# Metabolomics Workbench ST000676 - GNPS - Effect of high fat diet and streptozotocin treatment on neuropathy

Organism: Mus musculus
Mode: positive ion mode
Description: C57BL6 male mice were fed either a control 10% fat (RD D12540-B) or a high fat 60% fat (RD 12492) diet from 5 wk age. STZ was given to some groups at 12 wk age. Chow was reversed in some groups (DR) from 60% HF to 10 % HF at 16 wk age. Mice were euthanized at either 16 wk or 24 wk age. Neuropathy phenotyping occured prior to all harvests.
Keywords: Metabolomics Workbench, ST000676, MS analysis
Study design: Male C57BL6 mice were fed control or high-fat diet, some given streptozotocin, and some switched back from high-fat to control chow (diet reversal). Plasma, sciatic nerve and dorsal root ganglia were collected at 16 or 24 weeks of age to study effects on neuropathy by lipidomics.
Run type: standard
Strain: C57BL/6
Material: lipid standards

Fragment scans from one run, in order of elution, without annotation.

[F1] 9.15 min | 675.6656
360.352 | 190
640.628 | 999
675.664 | 148

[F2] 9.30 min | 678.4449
361.355 | 61
362.357 | 74
580.543 | 32
640.630 | 46
641.634 | 80
642.635 | 279
643.636 | 999

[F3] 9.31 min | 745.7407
86.096 | 56
88.077 | 326
88.114 | 999
640.620 | 76
680.617 | 78
685.423 | 59
685.446 | 236
685.474 | 118
685.641 | 118
712.551 | 80

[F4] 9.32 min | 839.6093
419.251 | 82
420.243 | 47
680.623 | 73
762.499 | 72
774.574 | 39
778.590 | 78
779.598 | 999
792.565 | 84
803.446 | 40
804.595 | 59
839.618 | 789

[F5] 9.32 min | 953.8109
149.022 | 133
205.087 | 85
279.160 | 370
360.346 | 103
640.630 | 999
675.636 | 64
675.668 | 469
893.519 | 122
953.812 | 286

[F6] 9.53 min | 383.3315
301.141 | 896
383.332 | 999

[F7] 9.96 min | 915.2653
207.030 | 17
221.086 | 20
223.064 | 43
267.000 | 50
281.051 | 135
297.083 | 60
341.019 | 107
355.069 | 388
371.102 | 414
415.033 | 17
429.090 | 212
445.120 | 214
503.106 | 44
519.139 | 35
577.126 | 13
855.349 | 16
915.264 | 999

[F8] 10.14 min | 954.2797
223.060 | 21
266.998 | 20
281.052 | 60
297.081 | 20
341.017 | 54
342.022 | 21
355.072 | 161
356.070 | 71
357.066 | 62
371.102 | 171
372.100 | 76
373.097 | 73
429.079 | 56
429.097 | 33
430.087 | 38
431.089 | 46
445.120 | 76
446.129 | 25
447.117 | 32
504.114 | 22
894.384 | 26
954.275 | 999

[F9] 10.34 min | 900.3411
594.848 | 75
595.849 | 999
596.857 | 955
597.862 | 351
598.872 | 31
610.879 | 40
611.880 | 543
612.888 | 463
613.892 | 181
897.439 | 48

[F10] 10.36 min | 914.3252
608.856 | 28
609.864 | 249
610.870 | 187
611.876 | 126
612.885 | 75
613.893 | 87
614.893 | 11
914.325 | 999

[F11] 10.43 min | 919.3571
612.888 | 99
613.891 | 560
614.895 | 719
615.903 | 144
916.424 | 33
919.354 | 999

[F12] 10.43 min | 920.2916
612.882 | 37
613.892 | 489
614.895 | 957
615.897 | 999
616.901 | 80
917.410 | 34

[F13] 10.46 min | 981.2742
88.113 | 14
921.300 | 43
922.308 | 33
923.304 | 352
981.265 | 999

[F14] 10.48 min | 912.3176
606.846 | 25
607.853 | 250
608.860 | 291
609.866 | 267
610.872 | 200
611.878 | 145
612.883 | 94
613.889 | 39
909.402 | 10
912.313 | 999

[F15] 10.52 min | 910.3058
604.842 | 8
605.837 | 86
606.845 | 112
607.854 | 107
608.861 | 92
609.865 | 76
610.868 | 60
610.912 | 6
611.875 | 47
612.871 | 12
612.898 | 10
910.301 | 999

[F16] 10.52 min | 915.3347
609.867 | 25
610.872 | 271
611.878 | 280
612.884 | 173
613.890 | 67
614.891 | 9
915.333 | 999

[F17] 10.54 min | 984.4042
88.113 | 543
505.107 | 211
924.302 | 571
924.338 | 999

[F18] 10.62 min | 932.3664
611.875 | 53
611.900 | 17
612.889 | 73
612.929 | 5
613.889 | 42
626.886 | 8
626.912 | 14
627.904 | 172
628.911 | 157
628.959 | 5
629.914 | 50
630.927 | 9
929.365 | 8
932.365 | 999

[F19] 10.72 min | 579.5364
301.141 | 999
579.533 | 189

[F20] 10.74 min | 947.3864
610.851 | 23
610.876 | 57
611.877 | 31
611.895 | 25
612.889 | 34
613.898 | 14
641.900 | 7
641.922 | 18
642.927 | 157
643.932 | 185
644.919 | 28
644.953 | 62
645.949 | 18
645.967 | 13
887.425 | 10
944.352 | 26
947.387 | 999

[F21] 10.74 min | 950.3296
612.880 | 53
613.889 | 493
614.887 | 33
644.934 | 105
645.947 | 999
646.929 | 33
646.951 | 54
947.367 | 55

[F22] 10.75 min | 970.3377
621.308 | 16
791.575 | 18
888.464 | 38
907.437 | 19
970.332 | 999

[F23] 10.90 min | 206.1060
88.114 | 149
104.997 | 57
105.033 | 32
105.953 | 65
111.040 | 75
119.029 | 151
122.942 | 46
125.099 | 35
127.952 | 69
128.959 | 117
131.066 | 36
149.022 | 549
150.025 | 999
164.954 | 387
170.966 | 93
171.062 | 52
171.097 | 93
171.965 | 31
187.995 | 152
188.991 | 139
189.115 | 33

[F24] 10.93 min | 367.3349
88.113 | 999
89.116 | 377
367.336 | 336

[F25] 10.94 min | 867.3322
579.533 | 999
580.538 | 342

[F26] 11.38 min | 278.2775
98.976 | 236
149.023 | 999
158.011 | 628
205.086 | 457
218.068 | 108
261.237 | 36

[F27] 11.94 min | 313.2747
91.055 | 762
105.030 | 53
149.023 | 999
187.030 | 37
205.085 | 298
226.988 | 32
239.070 | 46
269.034 | 98
296.194 | 44
313.275 | 145

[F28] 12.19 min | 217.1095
54.991 | 38
98.976 | 826
115.962 | 72
135.002 | 48
155.070 | 46
156.989 | 58
157.019 | 116
158.011 | 999
173.082 | 46
175.984 | 187

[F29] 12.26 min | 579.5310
301.141 | 999
579.534 | 141

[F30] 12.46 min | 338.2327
59.063 | 999
60.065 | 168
60.083 | 234
88.113 | 30
149.023 | 69
195.010 | 30
205.088 | 32
256.262 | 31
279.159 | 73
303.305 | 33
321.317 | 52
